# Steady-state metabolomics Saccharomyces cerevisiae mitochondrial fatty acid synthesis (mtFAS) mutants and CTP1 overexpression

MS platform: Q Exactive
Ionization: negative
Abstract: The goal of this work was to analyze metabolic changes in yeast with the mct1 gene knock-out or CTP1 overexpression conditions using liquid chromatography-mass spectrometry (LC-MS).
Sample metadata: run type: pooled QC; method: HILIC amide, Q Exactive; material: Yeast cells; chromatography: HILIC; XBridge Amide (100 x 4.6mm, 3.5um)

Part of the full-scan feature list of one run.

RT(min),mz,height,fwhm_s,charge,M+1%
5.61,121.052,3.3e7,2,1,5
5.61,92.026,2.3e7,7,-,-
5.61,109.041,2.3e7,8,-,-
5.61,146.036,1.5e7,2,1,10
5.61,157.052,3.4e7,4,1,8
5.61,172.063,1.8e7,4,1,9
5.62,134.047,1.5e7,6,-,-
5.64,106.041,4.4e8,1,-,-
5.66,552.331,1.8e7,4,1,29
5.67,83.025,5.2e7,2,1,3
5.67,92.026,2.3e7,6,1,5
5.67,121.052,3.0e7,4,-,-
5.67,116.026,1.6e7,4,-,-
5.75,552.331,1.5e7,3,1,31
5.76,106.041,5.4e8,1,-,-
5.81,130.041,4.9e7,12,-,-
5.81,83.025,4.4e7,5,-,-
5.81,132.057,3.6e7,17,1,8
5.81,91.030,3.2e7,12,1,6
5.81,171.068,2.6e7,17,-,-
5.81,107.045,2.5e7,6,-,-
5.81,105.046,1.7e7,12,1,8
5.81,144.057,1.6e7,13,1,9
5.81,148.052,1.6e7,13,1,8
5.81,124.052,1.5e7,11,1,6
5.85,450.263,3.8e7,6,1,24
5.88,109.041,3.3e7,11,1,5
5.96,83.025,2.0e7,4,-,-
6.00,109.041,1.8e7,2,-,-
6.17,111.020,1.6e7,1,1,4
6.19,111.020,4.4e7,1,1,4
6.19,155.010,2.2e7,1,1,5
6.22,111.020,2.7e7,1,-,-
6.25,111.020,3.1e7,3,1,4
6.25,155.010,1.7e7,3,1,6
6.44,106.041,3.8e7,1,1,5
6.50,267.073,1.9e7,7,1,11
6.58,188.093,1.9e7,6,1,8
6.63,106.041,1.6e7,1,1,5
6.86,147.045,2.4e7,6,1,10
6.87,337.040,2.0e7,5,1,11
6.87,204.086,2.0e7,7,1,4
6.88,164.072,1.7e8,8,1,10
6.88,203.083,1.6e8,6,-,-
6.88,256.951,4.4e7,6,-,-
6.88,238.940,1.5e7,6,-,-
6.91,157.026,1.6e8,5,1,6
6.92,113.036,1.5e8,5,1,5
6.96,199.038,5.0e7,3,1,6
6.96,128.036,3.3e8,4,1,6
6.97,130.088,5.3e8,2,-,-
6.99,134.895,1.6e7,3,1,1
7.00,227.961,3.2e7,2,1,3
7.01,130.088,1.1e9,3,-,-
7.01,158.082,1.8e7,8,1,9
7.02,243.062,2.2e7,6,-,-
7.04,448.196,1.5e7,6,1,23
7.04,130.088,1.1e9,1,-,-
7.07,130.088,1.1e9,2,1,6
7.09,106.041,1.9e7,1,-,-
7.14,130.088,5.3e8,2,-,-
7.15,106.041,1.7e7,1,-,-
7.31,128.036,2.9e7,2,1,6
7.31,130.091,1.8e7,1,-,-
7.32,106.041,1.7e7,1,1,5
7.34,130.088,1.8e8,1,-,-
7.37,128.036,6.2e7,4,1,5
7.37,367.105,1.5e7,6,1,14
7.55,128.036,1.5e8,3,-,-
7.56,148.044,2.7e7,7,1,5
7.60,128.036,1.8e8,3,1,5
7.61,308.099,1.8e7,6,1,11
7.66,106.041,1.6e7,1,1,6
7.71,215.033,2.2e7,3,1,7
7.99,180.067,1.2e8,10,1,10
8.07,116.072,9.7e7,6,1,5
8.12,106.041,2.6e7,1,1,5
8.17,106.041,4.3e7,1,1,6
8.21,106.041,1.7e7,1,-,-
8.27,89.025,4.9e7,4,-,-
8.27,71.014,3.1e7,2,-,-
8.28,106.041,2.8e7,1,-,-
8.29,215.033,6.4e7,1,-,-
8.29,89.025,6.3e7,1,-,-
8.29,71.014,3.9e7,1,-,-
8.29,360.130,3.2e7,6,-,-
8.29,217.030,2.0e7,2,-,-
8.31,71.014,4.5e7,3,-,-
8.31,85.030,2.2e7,1,1,4
8.31,130.088,1.7e8,1,1,7
8.31,215.033,6.6e7,1,1,7
8.31,179.056,6.1e7,1,1,7
8.31,113.025,5.8e7,1,1,6
8.31,101.025,4.5e7,1,1,4
8.31,202.108,3.1e7,1,-,-
8.31,119.035,2.5e7,1,1,4
8.31,292.140,2.1e7,1,-,-
8.31,143.035,2.1e7,1,1,8
8.31,161.046,1.9e7,1,1,7
8.32,89.025,7.5e7,1,1,4
8.34,85.030,2.4e7,2,-,-
8.34,292.140,2.0e7,4,-,-
8.35,71.014,4.9e7,2,-,-
8.35,71.014,5.4e7,3,-,-
8.38,89.025,9.7e7,3,-,-
8.38,367.105,9.6e7,1,1,13
8.38,215.033,6.9e7,4,-,-
8.38,366.109,2.5e7,1,-,-
8.38,217.030,2.4e7,4,1,9
8.40,87.009,2.0e7,5,-,-
8.41,101.025,7.2e7,1,-,-
8.43,113.025,1.0e8,13,1,5
8.43,101.025,8.9e7,4,1,0
8.43,143.035,4.0e7,4,-,-
8.43,95.014,1.5e7,1,-,-
8.43,114.056,5.9e7,6,1,6
8.44,130.088,9.0e7,9,1,7
8.44,179.056,8.1e7,12,1,7
8.44,85.030,2.9e7,2,-,-
8.44,89.025,1.0e8,4,1,4
8.44,229.048,6.7e7,4,1,7
8.44,180.067,3.2e7,3,-,-
8.46,85.030,2.8e7,2,-,-
8.49,71.014,6.4e7,2,1,0
8.49,116.929,3.2e7,10,-,-
8.49,180.067,2.9e7,6,-,-
8.50,89.025,1.1e8,5,-,-
8.50,119.035,3.6e7,13,1,5
8.50,87.009,1.6e7,2,-,-
8.50,366.109,2.5e7,10,-,-
8.54,367.105,9.4e7,10,-,-
8.56,85.030,3.5e7,4,-,-
8.56,87.009,2.1e7,4,1,4
8.56,161.046,3.0e7,13,-,-
8.56,89.025,1.1e8,5,-,-
8.56,71.014,6.4e7,2,-,-
8.58,195.051,1.8e7,1,1,6
8.60,85.030,2.7e7,2,-,-
8.61,367.105,8.4e7,3,1,13
8.61,71.014,5.9e7,2,-,-
8.61,366.109,2.2e7,3,-,-
8.61,180.067,1.9e7,2,1,8
8.64,89.025,7.0e7,1,-,-
8.64,71.014,4.7e7,2,-,-
8.65,89.025,7.7e7,4,-,-
8.65,71.014,5.5e7,1,-,-
8.69,71.014,3.6e7,1,-,-
8.69,116.072,1.5e7,8,1,6
8.74,71.014,2.0e7,3,-,-
8.81,89.025,1.5e7,3,-,-
9.01,117.020,2.5e7,2,1,4
9.30,106.041,1.5e7,1,1,5
9.35,106.041,2.5e7,1,1,5
9.44,117.020,2.1e7,1,1,4
9.70,88.041,3.0e7,2,1,0
9.73,88.041,3.9e7,2,-,-
9.74,88.041,3.7e7,1,1,3
9.79,88.041,4.0e7,2,-,-
9.79,178.051,3.3e7,6,1,9
9.79,187.109,2.6e7,8,1,8
9.79,334.070,2.6e7,2,1,14
9.79,361.089,1.7e7,2,1,15
9.80,88.041,4.3e7,1,1,0
9.82,106.041,1.5e7,1,1,6
9.84,88.041,4.2e7,1,-,-
9.89,88.041,2.8e7,2,-,-
9.90,88.041,2.4e7,3,-,-
10.09,118.051,4.1e7,2,1,4
10.29,118.051,2.7e7,2,1,4
10.36,118.051,1.9e7,4,1,5
10.70,146.046,2.9e8,3,-,-
10.70,128.036,1.0e8,3,-,-
10.74,488.162,1.7e7,11,1,20
10.77,183.971,2.4e7,20,-,-
10.90,128.040,2.1e7,14,-,-
10.91,146.046,6.0e8,16,1,5
10.93,128.036,2.4e8,15,1,6
10.93,102.056,9.6e7,15,1,0
10.98,145.062,4.5e7,12,-,-
10.99,306.076,6.0e7,12,1,11
11.02,132.034,1.5e7,6,-,-
11.04,133.014,2.6e7,24,-,-
11.05,88.041,5.1e7,1,-,-
11.11,104.036,1.6e7,14,1,4
11.11,115.004,3.0e7,21,-,-
11.14,88.041,6.2e7,11,-,-
11.14,133.034,1.8e7,19,-,-
11.16,132.030,4.6e8,18,-,-
11.16,131.046,1.5e7,15,1,5
11.16,175.036,1.1e8,17,-,-
11.21,274.961,1.8e7,14,-,-
11.25,88.041,4.3e7,6,-,-
11.34,88.041,2.7e7,6,-,-
11.41,242.080,1.8e7,10,1,9
11.61,96.960,4.2e7,1,-,-
11.65,96.960,1.8e8,2,-,-
11.67,96.961,2.8e8,1,-,-
11.73,259.839,1.9e7,12,-,-
11.74,96.960,6.9e8,4,1,0
11.75,96.960,9.2e8,3,-,-
11.79,96.963,3.8e7,1,-,-
11.81,98.956,3.8e7,1,-,-
11.84,96.960,1.1e9,4,1,0
11.87,96.960,1.3e9,4,1,0
11.91,96.960,1.4e9,2,1,0
11.93,96.960,1.4e9,2,-,-
11.97,96.960,1.6e9,1,1,0
11.97,368.806,3.0e7,14,1,3
11.97,506.726,1.7e7,13,-,-
11.98,234.880,2.0e7,14,-,-
11.99,194.928,1.2e8,21,-,-
11.99,504.730,4.4e7,13,-,-
11.99,640.653,3.1e7,12,-,-
11.99,642.650,1.6e7,12,1,6
12.01,96.960,1.5e9,4,1,0
12.02,96.960,1.6e9,2,1,0
12.02,232.883,2.1e8,15,1,0
12.05,96.960,1.2e9,3,-,-
12.05,406.762,2.2e7,12,1,4
12.07,308.795,3.4e7,8,-,-
12.07,444.718,1.7e7,7,-,-
12.09,96.961,7.8e8,1,-,-
12.09,232.893,1.5e7,9,1,3
12.09,174.938,2.8e7,1,-,-
12.09,133.015,2.3e7,1,1,4
12.09,330.870,2.2e7,5,1,5
12.12,263.097,1.7e8,3,1,13
12.12,233.087,1.1e8,3,1,11
12.12,147.068,5.1e7,3,1,7
12.12,156.991,2.8e7,6,1,5
12.15,281.108,6.3e7,5,1,13
12.15,251.097,5.0e7,4,1,11
12.19,154.063,4.1e7,9,1,7
12.22,346.056,2.9e7,20,1,11
12.30,565.048,2.6e7,5,1,18
12.39,133.015,2.6e7,13,1,4
12.40,89.025,1.7e7,3,-,-
12.42,540.054,4.7e7,6,1,18
12.45,377.086,6.6e7,13,1,13
12.46,404.104,5.3e7,12,-,-
12.48,89.025,3.7e7,5,1,0
12.50,179.056,8.6e7,9,-,-
12.50,101.025,3.8e7,9,1,6
12.50,113.025,2.0e7,9,1,6
12.50,341.109,6.4e7,9,1,13
12.50,89.025,4.1e7,5,1,4
12.51,221.067,1.3e8,9,1,9
12.51,161.046,2.6e7,9,1,7
12.51,323.098,2.5e7,8,-,-
12.52,340.125,3.7e7,6,1,13
12.56,439.086,3.4e7,6,1,16
12.57,496.178,2.4e7,10,-,-
12.58,141.017,1.8e7,8,1,5
12.62,133.015,2.1e7,4,1,5
12.70,178.885,1.6e7,8,-,-
12.73,78.959,2.8e7,13,-,-
12.74,96.960,3.7e7,2,-,-
12.77,96.960,4.3e7,3,1,0
12.78,259.022,5.8e7,6,1,7
12.78,96.970,3.7e7,14,-,-
12.80,96.971,3.0e7,1,-,-
12.82,426.022,1.4e7,8,-,-
12.82,763.191,3.9e7,5,1,30
12.84,601.139,3.3e8,8,1,22
12.85,503.162,1.9e9,7,1,21
12.86,564.186,3.9e7,7,1,26
12.87,549.167,9.9e7,7,1,21
12.87,1007.331,6.7e7,5,1,39
12.87,539.138,2.4e7,7,-,-
12.87,563.183,1.7e8,7,-,-
12.90,611.144,2.7e7,6,1,28
12.93,425.081,4.3e7,7,1,15
12.94,111.009,2.2e7,15,1,6
12.96,191.020,5.2e7,17,-,-
13.00,96.971,2.0e7,1,-,-
13.00,78.959,1.7e7,3,-,-
13.01,338.989,2.9e7,10,1,7
13.01,96.970,2.1e7,17,-,-
13.04,78.959,1.8e7,7,-,-
13.04,96.960,1.7e7,15,-,-
15.50,173.105,8.2e7,13,1,7
15.51,131.083,5.5e7,13,-,-
15.56,145.098,3.6e8,12,1,6
